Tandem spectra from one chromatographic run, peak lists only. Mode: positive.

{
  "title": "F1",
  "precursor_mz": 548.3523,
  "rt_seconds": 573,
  "x": [133.085, 548.353],
  "ab": [4, 100]
}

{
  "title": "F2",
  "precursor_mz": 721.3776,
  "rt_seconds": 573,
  "x": [307.256, 355.279, 385.175, 721.378],
  "ab": [9, 5, 7, 100]
}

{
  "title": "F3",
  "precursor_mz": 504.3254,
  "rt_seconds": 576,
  "x": [133.086, 166.090, 177.110, 311.292, 333.186, 377.216, 379.161, 397.171, 415.182, 421.247, 501.814, 502.442, 504.325],
  "ab": [6, 4, 3, 10, 3, 4, 3, 3, 3, 3, 3, 3, 100]
}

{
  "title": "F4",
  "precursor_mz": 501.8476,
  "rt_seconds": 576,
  "x": [133.085, 144.076, 166.087, 177.112, 311.293, 333.188, 379.160, 397.176, 415.180, 433.188, 482.269],
  "ab": [54, 70, 38, 54, 100, 50, 29, 28, 68, 37, 29]
}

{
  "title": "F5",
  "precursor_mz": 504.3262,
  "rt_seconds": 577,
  "x": [133.085, 144.078, 177.110, 311.293, 377.215, 379.160, 397.166, 415.183, 433.192, 504.326],
  "ab": [5, 5, 4, 12, 4, 6, 5, 6, 4, 100]
}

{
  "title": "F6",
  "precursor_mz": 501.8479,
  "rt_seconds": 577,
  "x": [133.085, 144.076, 177.110, 188.102, 311.295, 312.297, 415.180, 433.182, 499.368],
  "ab": [59, 53, 81, 57, 67, 64, 100, 57, 46]
}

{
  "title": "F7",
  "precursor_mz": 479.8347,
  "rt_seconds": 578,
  "x": [133.085, 166.091, 177.109, 333.188],
  "ab": [89, 61, 100, 94]
}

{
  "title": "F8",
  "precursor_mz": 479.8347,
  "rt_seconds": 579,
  "x": [133.088, 144.075, 177.112, 377.215],
  "ab": [100, 82, 99, 82]
}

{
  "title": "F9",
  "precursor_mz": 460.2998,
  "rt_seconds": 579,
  "x": [311.293, 312.297, 313.301, 325.309, 326.306, 339.325, 340.327, 415.184, 457.305, 458.420, 460.300],
  "ab": [100, 29, 5, 4, 4, 12, 6, 3, 4, 15, 84]
}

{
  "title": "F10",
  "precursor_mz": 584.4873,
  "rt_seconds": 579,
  "x": [109.102, 199.133, 200.135, 283.261, 311.293, 312.297, 313.300, 584.487],
  "ab": [5, 72, 6, 2, 100, 23, 2, 25]
}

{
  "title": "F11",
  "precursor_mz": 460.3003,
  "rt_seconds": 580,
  "x": [177.109, 311.293, 312.297, 313.298, 325.308, 326.308, 333.190, 339.323, 340.327, 377.212, 421.246, 457.789, 458.418, 460.298],
  "ab": [9, 80, 24, 6, 6, 4, 7, 11, 6, 6, 5, 6, 8, 100]
}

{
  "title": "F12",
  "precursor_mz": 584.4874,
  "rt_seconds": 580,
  "x": [109.101, 199.132, 200.137, 311.293, 312.297, 313.297, 584.487],
  "ab": [3, 99, 11, 100, 26, 3, 29]
}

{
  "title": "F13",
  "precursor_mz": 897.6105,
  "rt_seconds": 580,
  "x": [133.083, 897.610],
  "ab": [3, 100]
}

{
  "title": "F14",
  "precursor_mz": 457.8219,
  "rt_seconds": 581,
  "x": [133.087, 177.112, 289.157, 311.293, 312.296, 325.306, 339.324, 352.358, 353.362],
  "ab": [5, 4, 4, 100, 16, 4, 10, 24, 8]
}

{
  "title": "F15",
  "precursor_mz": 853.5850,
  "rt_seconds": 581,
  "x": [850.618, 853.584],
  "ab": [1, 100]
}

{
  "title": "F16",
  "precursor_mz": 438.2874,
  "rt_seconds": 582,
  "x": [133.086, 438.287],
  "ab": [11, 100]
}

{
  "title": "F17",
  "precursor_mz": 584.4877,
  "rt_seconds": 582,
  "x": [119.084, 199.133, 200.137, 311.293, 312.296, 313.299, 584.487],
  "ab": [2, 79, 9, 100, 21, 3, 26]
}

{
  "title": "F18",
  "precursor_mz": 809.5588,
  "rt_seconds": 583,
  "x": [133.083, 427.209, 428.211, 809.559],
  "ab": [1, 5, 1, 100]
}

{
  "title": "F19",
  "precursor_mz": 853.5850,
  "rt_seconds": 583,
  "x": [853.586],
  "ab": [100]
}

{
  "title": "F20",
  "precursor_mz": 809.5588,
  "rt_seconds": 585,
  "x": [427.209, 428.213, 429.212, 809.558],
  "ab": [6, 2, 1, 100]
}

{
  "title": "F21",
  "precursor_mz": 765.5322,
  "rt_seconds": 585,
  "x": [177.113, 765.533],
  "ab": [1, 100]
}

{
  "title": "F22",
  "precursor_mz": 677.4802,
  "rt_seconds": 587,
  "x": [283.259, 677.481],
  "ab": [2, 100]
}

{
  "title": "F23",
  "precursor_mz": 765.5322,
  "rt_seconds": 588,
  "x": [765.532],
  "ab": [100]
}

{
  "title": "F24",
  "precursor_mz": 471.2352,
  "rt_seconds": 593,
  "x": [142.939, 339.325, 340.328, 353.342, 391.277, 471.237],
  "ab": [16, 29, 9, 5, 4, 100]
}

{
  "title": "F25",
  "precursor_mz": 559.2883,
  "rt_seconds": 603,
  "x": [439.340, 440.338, 479.330, 559.287],
  "ab": [6, 4, 7, 100]
}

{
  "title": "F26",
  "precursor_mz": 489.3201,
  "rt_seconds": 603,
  "x": [367.356, 368.359, 369.368, 377.223, 413.325, 487.365, 489.320],
  "ab": [18, 17, 5, 6, 7, 5, 100]
}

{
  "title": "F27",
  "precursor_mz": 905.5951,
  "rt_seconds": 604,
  "x": [177.111, 458.351, 559.288, 560.291, 561.288],
  "ab": [4, 5, 100, 34, 11]
}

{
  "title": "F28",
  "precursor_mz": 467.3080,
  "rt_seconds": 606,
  "x": [177.109, 467.308],
  "ab": [9, 100]
}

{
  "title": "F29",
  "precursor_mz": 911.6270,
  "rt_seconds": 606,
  "x": [737.950, 911.627],
  "ab": [4, 100]
}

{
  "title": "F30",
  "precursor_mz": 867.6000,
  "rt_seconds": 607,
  "x": [177.111, 867.599],
  "ab": [2, 100]
}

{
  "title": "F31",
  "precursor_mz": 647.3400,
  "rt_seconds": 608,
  "x": [311.287, 527.390, 528.396, 644.446, 645.441, 647.341],
  "ab": [2, 4, 2, 1, 4, 100]
}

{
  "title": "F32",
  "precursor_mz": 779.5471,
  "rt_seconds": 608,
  "x": [311.299, 779.548],
  "ab": [4, 100]
}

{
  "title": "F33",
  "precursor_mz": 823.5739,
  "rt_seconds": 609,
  "x": [133.087, 823.574],
  "ab": [1, 100]
}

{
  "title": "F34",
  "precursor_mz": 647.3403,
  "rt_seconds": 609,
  "x": [527.390, 528.386, 567.385, 644.440, 647.340],
  "ab": [5, 1, 1, 1, 100]
}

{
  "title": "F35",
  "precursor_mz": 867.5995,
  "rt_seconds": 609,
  "x": [867.471, 867.600],
  "ab": [11, 100]
}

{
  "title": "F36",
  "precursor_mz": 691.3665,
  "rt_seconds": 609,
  "x": [283.263, 309.279, 571.424, 572.423, 691.366],
  "ab": [3, 3, 2, 3, 100]
}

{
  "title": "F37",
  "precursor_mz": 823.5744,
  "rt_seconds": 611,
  "x": [722.503, 823.574],
  "ab": [1, 100]
}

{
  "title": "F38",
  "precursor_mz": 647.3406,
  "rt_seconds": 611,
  "x": [133.084, 311.294, 527.391, 528.392, 647.341],
  "ab": [1, 2, 4, 2, 100]
}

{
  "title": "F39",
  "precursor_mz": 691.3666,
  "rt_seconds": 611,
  "x": [133.085, 283.267, 311.291, 571.415, 572.421, 691.367],
  "ab": [1, 1, 2, 3, 1, 100]
}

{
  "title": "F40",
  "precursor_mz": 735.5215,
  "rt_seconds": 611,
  "x": [177.114, 184.073, 615.453, 733.498, 735.523],
  "ab": [2, 4, 4, 2, 100]
}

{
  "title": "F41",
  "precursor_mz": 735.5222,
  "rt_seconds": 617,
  "x": [184.072, 311.293, 735.523],
  "ab": [5, 4, 100]
}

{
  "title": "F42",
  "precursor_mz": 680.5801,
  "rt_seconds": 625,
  "x": [261.222, 281.247, 283.262, 284.266, 295.230, 305.245, 306.248, 309.277, 310.280, 311.293, 323.256, 324.255, 678.569, 680.579],
  "ab": [8, 8, 100, 18, 5, 14, 5, 19, 5, 3, 11, 4, 4, 34]
}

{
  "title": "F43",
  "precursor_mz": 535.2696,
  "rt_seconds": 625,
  "x": [133.087, 144.075, 251.044, 307.113, 363.170, 419.230, 441.212, 462.233, 476.262, 497.278, 535.269],
  "ab": [7, 5, 7, 6, 11, 4, 7, 4, 9, 40, 100]
}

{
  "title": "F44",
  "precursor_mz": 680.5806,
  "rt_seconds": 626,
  "x": [95.086, 281.246, 283.262, 284.265, 295.226, 297.239, 305.245, 306.246, 309.277, 310.278, 323.256, 324.259, 678.564, 680.578],
  "ab": [7, 11, 100, 25, 6, 6, 20, 5, 16, 5, 26, 6, 11, 46]
}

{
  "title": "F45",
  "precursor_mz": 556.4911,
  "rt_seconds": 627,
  "x": [133.088, 171.137, 177.112, 199.168, 227.199, 255.229, 283.263, 284.262, 301.210, 311.293, 312.298, 497.285, 519.262, 556.494],
  "ab": [15, 64, 15, 72, 13, 25, 59, 20, 15, 100, 27, 14, 12, 27]
}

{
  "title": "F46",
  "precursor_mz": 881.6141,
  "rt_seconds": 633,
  "x": [453.311, 496.299, 519.250, 879.585, 881.616],
  "ab": [2, 2, 1, 2, 100]
}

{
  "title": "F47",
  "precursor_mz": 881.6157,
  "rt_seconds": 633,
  "x": [496.287, 879.597, 881.617],
  "ab": [2, 2, 100]
}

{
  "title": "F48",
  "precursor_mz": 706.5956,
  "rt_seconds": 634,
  "x": [163.141, 261.214, 283.266, 305.247, 307.263, 309.277, 310.279, 311.292, 321.242, 323.256, 324.259, 325.312, 704.576, 706.595],
  "ab": [5, 5, 6, 21, 17, 100, 26, 6, 14, 17, 6, 7, 17, 31]
}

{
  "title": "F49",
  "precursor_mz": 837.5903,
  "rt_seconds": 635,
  "x": [133.084, 177.111, 833.627, 835.571, 837.591],
  "ab": [1, 1, 1, 2, 100]
}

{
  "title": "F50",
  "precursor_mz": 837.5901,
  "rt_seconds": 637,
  "x": [835.574, 837.590],
  "ab": [2, 100]
}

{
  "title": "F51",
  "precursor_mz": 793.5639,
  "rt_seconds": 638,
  "x": [133.084, 408.340, 791.557, 793.565],
  "ab": [1, 1, 1, 100]
}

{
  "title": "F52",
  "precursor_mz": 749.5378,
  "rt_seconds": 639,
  "x": [133.087, 184.073, 408.341, 608.482, 749.537],
  "ab": [1, 1, 1, 1, 100]
}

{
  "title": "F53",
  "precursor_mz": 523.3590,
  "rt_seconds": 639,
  "x": [211.094, 521.343, 523.358],
  "ab": [5, 6, 100]
}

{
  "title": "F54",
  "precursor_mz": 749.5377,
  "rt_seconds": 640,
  "x": [749.538],
  "ab": [100]
}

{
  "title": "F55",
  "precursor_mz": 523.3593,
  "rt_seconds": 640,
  "x": [311.297, 481.247, 521.344, 523.359],
  "ab": [5, 5, 5, 100]
}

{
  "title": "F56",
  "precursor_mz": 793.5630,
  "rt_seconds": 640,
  "x": [791.552, 793.564],
  "ab": [11, 100]
}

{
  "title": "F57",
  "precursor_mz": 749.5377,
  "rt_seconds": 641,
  "x": [133.088, 184.075, 747.516, 749.537],
  "ab": [1, 2, 2, 100]
}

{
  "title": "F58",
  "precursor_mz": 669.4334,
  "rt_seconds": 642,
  "x": [133.086, 166.089, 177.110, 221.136, 283.260, 311.293, 312.297, 313.297, 666.559, 666.635, 667.571, 667.639],
  "ab": [5, 5, 6, 5, 20, 100, 32, 5, 4, 17, 5, 19]
}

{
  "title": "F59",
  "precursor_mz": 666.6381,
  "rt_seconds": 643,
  "x": [215.131, 283.262, 309.276, 310.281, 311.294, 312.296, 641.733, 662.484, 663.492, 664.493, 664.620, 666.639],
  "ab": [4, 12, 11, 4, 100, 22, 4, 3, 44, 21, 5, 27]
}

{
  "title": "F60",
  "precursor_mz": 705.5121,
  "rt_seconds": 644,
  "x": [95.085, 184.073, 263.236, 283.267, 307.262, 309.278, 310.280, 311.293, 321.241, 323.255, 324.261, 325.273, 703.494, 705.512],
  "ab": [3, 4, 4, 4, 15, 44, 7, 3, 5, 7, 3, 4, 9, 100]
}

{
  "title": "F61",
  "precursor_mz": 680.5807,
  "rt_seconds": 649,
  "x": [109.100, 263.236, 283.262, 284.265, 285.269, 307.264, 309.278, 310.281, 311.293, 323.257, 324.258, 325.271, 678.593, 680.581],
  "ab": [2, 3, 100, 17, 2, 7, 7, 4, 10, 45, 12, 7, 3, 34]
}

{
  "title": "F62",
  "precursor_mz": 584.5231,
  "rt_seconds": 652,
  "x": [199.168, 200.170, 227.199, 228.203, 255.231, 256.234, 257.234, 282.279, 283.262, 284.264, 311.291, 312.296, 584.522],
  "ab": [14, 2, 46, 7, 100, 22, 2, 2, 46, 11, 18, 4, 21]
}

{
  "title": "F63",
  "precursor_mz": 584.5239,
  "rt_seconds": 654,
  "x": [199.168, 200.171, 227.200, 228.202, 255.231, 256.234, 257.238, 283.262, 284.265, 311.293, 312.297, 584.524],
  "ab": [15, 2, 54, 7, 100, 21, 2, 47, 9, 16, 4, 23]
}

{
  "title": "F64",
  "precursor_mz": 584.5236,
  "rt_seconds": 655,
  "x": [199.168, 200.170, 227.200, 228.201, 229.203, 255.231, 256.234, 283.262, 284.266, 311.292, 312.298, 584.522],
  "ab": [17, 5, 54, 8, 3, 100, 23, 48, 12, 24, 4, 34]
}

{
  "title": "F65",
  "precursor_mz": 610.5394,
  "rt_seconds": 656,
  "x": [109.102, 227.200, 228.203, 253.215, 254.219, 255.231, 256.235, 281.246, 282.252, 283.263, 284.266, 309.278, 310.280, 610.538],
  "ab": [5, 50, 13, 60, 15, 100, 19, 97, 20, 72, 13, 46, 10, 50]
}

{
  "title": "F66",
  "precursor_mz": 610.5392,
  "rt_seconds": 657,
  "x": [109.100, 227.200, 228.203, 253.215, 254.219, 255.231, 256.234, 281.246, 282.249, 283.262, 284.266, 309.277, 310.280, 610.538],
  "ab": [4, 46, 8, 100, 14, 93, 16, 91, 15, 92, 21, 43, 13, 55]
}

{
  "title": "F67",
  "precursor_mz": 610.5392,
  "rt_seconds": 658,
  "x": [227.199, 228.201, 253.215, 254.219, 255.231, 256.234, 281.246, 282.250, 283.262, 284.266, 285.272, 309.277, 310.283, 610.539],
  "ab": [25, 5, 81, 18, 57, 8, 48, 13, 100, 23, 5, 23, 6, 39]
}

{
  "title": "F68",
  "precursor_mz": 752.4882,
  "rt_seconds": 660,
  "x": [133.086, 144.079, 166.089, 177.112, 188.097, 283.263, 309.277, 749.403, 750.409, 752.486],
  "ab": [9, 12, 5, 6, 5, 5, 4, 9, 4, 100]
}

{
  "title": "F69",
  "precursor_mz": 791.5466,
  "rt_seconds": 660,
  "x": [184.073, 311.293, 312.290, 789.532, 791.546],
  "ab": [5, 3, 4, 22, 100]
}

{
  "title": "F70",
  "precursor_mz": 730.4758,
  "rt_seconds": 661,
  "x": [144.075, 166.088, 177.113, 184.072, 188.101, 210.114, 377.207, 730.476],
  "ab": [4, 4, 5, 11, 4, 4, 7, 100]
}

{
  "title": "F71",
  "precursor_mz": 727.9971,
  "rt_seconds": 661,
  "x": [133.085, 144.077, 166.091, 177.109, 184.073, 210.116, 311.292, 312.296, 333.190, 377.213, 725.618],
  "ab": [83, 78, 85, 59, 100, 42, 83, 48, 49, 39, 42]
}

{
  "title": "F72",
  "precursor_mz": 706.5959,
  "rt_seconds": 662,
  "x": [133.085, 166.090, 177.111, 188.102, 309.279, 310.281, 311.292, 312.300, 321.240, 323.258, 325.273, 703.493, 704.510, 706.598],
  "ab": [19, 9, 17, 10, 100, 19, 48, 16, 24, 55, 33, 22, 11, 79]
}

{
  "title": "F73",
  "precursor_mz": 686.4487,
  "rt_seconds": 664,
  "x": [133.084, 188.101, 283.262, 284.263, 285.268, 309.278, 311.295, 325.275, 326.277, 377.210, 683.602, 684.607, 686.449],
  "ab": [3, 4, 11, 7, 3, 4, 3, 4, 4, 4, 7, 5, 100]
}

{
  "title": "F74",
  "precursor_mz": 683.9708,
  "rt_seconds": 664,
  "x": [133.087, 144.075, 177.112, 188.102, 283.262, 284.265, 297.241, 307.262, 311.293, 312.296, 325.273, 326.277, 421.238, 681.573],
  "ab": [21, 11, 22, 14, 100, 34, 21, 20, 40, 11, 61, 17, 13, 11]
}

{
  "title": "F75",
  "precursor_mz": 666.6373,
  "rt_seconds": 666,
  "x": [281.247, 283.259, 297.272, 307.261, 309.276, 311.293, 312.297, 313.300, 339.329, 663.571, 664.436, 664.618, 664.939, 666.636],
  "ab": [3, 4, 2, 2, 5, 100, 24, 3, 2, 2, 55, 2, 32, 24]
}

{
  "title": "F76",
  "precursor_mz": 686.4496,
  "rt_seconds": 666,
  "x": [133.087, 144.077, 166.087, 213.115, 283.261, 284.266, 303.233, 309.278, 311.294, 312.296, 325.274, 326.276, 683.597, 686.450],
  "ab": [5, 10, 7, 5, 14, 11, 5, 5, 4, 4, 11, 4, 10, 100]
}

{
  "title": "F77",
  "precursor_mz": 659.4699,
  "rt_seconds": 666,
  "x": [133.086, 144.077, 177.112, 188.101, 281.246, 283.261, 307.262, 312.293, 377.212, 659.469],
  "ab": [4, 4, 4, 3, 16, 5, 9, 3, 3, 100]
}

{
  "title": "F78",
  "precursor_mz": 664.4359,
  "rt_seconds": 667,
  "x": [133.085, 144.075, 166.088, 281.247, 282.251, 283.259, 307.263, 308.264, 309.277, 311.294, 312.297, 661.479, 662.568, 664.436],
  "ab": [3, 3, 3, 33, 6, 3, 22, 5, 7, 100, 15, 5, 18, 90]
}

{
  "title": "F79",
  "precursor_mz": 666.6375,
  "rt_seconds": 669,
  "x": [281.247, 282.250, 283.260, 284.265, 307.262, 308.265, 309.275, 311.293, 312.297, 313.300, 664.435, 664.572, 664.940, 666.636],
  "ab": [9, 6, 5, 3, 4, 5, 4, 100, 21, 3, 15, 4, 10, 20]
}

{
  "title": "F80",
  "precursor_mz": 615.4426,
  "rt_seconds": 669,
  "x": [133.086, 144.079, 177.113, 255.232, 283.263, 613.449, 615.441],
  "ab": [7, 5, 7, 5, 6, 7, 100]
}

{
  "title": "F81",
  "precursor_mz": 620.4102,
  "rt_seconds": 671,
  "x": [133.084, 144.075, 166.090, 177.112, 188.103, 253.215, 255.231, 269.245, 281.248, 283.260, 295.262, 309.280, 617.455, 620.410],
  "ab": [6, 5, 3, 4, 3, 7, 9, 10, 10, 5, 5, 4, 3, 100]
}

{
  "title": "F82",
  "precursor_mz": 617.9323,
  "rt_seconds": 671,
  "x": [133.084, 144.078, 166.090, 177.112, 221.138, 615.442],
  "ab": [62, 37, 36, 42, 50, 100]
}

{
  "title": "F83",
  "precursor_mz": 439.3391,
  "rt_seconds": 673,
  "x": [438.500, 439.339],
  "ab": [4, 100]
}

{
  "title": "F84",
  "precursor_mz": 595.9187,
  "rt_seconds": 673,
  "x": [133.086, 144.076, 166.089, 177.112, 188.101, 241.218, 253.213, 255.232, 269.245, 270.247, 281.243, 283.263, 311.294, 377.210],
  "ab": [46, 62, 52, 70, 44, 35, 45, 100, 100, 37, 55, 71, 38, 36]
}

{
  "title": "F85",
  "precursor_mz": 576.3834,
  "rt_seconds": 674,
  "x": [133.087, 144.076, 166.087, 177.113, 210.114, 267.287, 574.563, 576.384],
  "ab": [3, 3, 3, 5, 3, 2, 5, 100]
}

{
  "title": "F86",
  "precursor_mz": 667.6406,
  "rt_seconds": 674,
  "x": [283.262, 284.264, 297.280, 308.267, 309.277, 310.280, 311.293, 312.297, 313.300, 664.580, 665.594, 667.639],
  "ab": [8, 2, 2, 1, 6, 2, 100, 25, 5, 2, 2, 14]
}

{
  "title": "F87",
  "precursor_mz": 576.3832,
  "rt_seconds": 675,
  "x": [133.087, 144.076, 166.087, 177.110, 377.214, 569.311, 574.439, 574.568, 576.384],
  "ab": [2, 7, 3, 3, 4, 2, 2, 2, 100]
}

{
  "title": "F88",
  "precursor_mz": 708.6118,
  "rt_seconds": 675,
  "x": [263.234, 283.264, 307.263, 309.277, 310.280, 311.293, 312.297, 313.300, 323.257, 324.260, 325.272, 326.275, 706.614, 708.611],
  "ab": [2, 3, 8, 14, 4, 100, 20, 3, 44, 18, 11, 3, 2, 35]
}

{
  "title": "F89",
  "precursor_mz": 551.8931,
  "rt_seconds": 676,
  "x": [133.088, 144.077, 166.087, 177.112, 210.110, 221.138, 333.189, 377.212, 421.238],
  "ab": [100, 48, 50, 82, 28, 27, 39, 64, 59]
}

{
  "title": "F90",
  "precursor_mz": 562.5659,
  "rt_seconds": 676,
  "x": [253.264, 281.294, 282.281, 283.281, 309.321, 310.306, 324.338, 385.288, 443.332, 562.567],
  "ab": [4, 59, 28, 4, 4, 3, 2, 3, 5, 100]
}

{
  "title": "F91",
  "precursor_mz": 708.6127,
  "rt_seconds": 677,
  "x": [153.128, 283.261, 307.263, 309.277, 310.275, 311.294, 312.296, 323.257, 324.262, 325.273, 326.275, 708.614],
  "ab": [3, 6, 5, 14, 3, 100, 21, 49, 11, 15, 4, 29]
}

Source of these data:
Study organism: Homo sapiens
Mass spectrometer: maXis
Health: no asthma
Material: child mattress dust
Data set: Mattress Dust
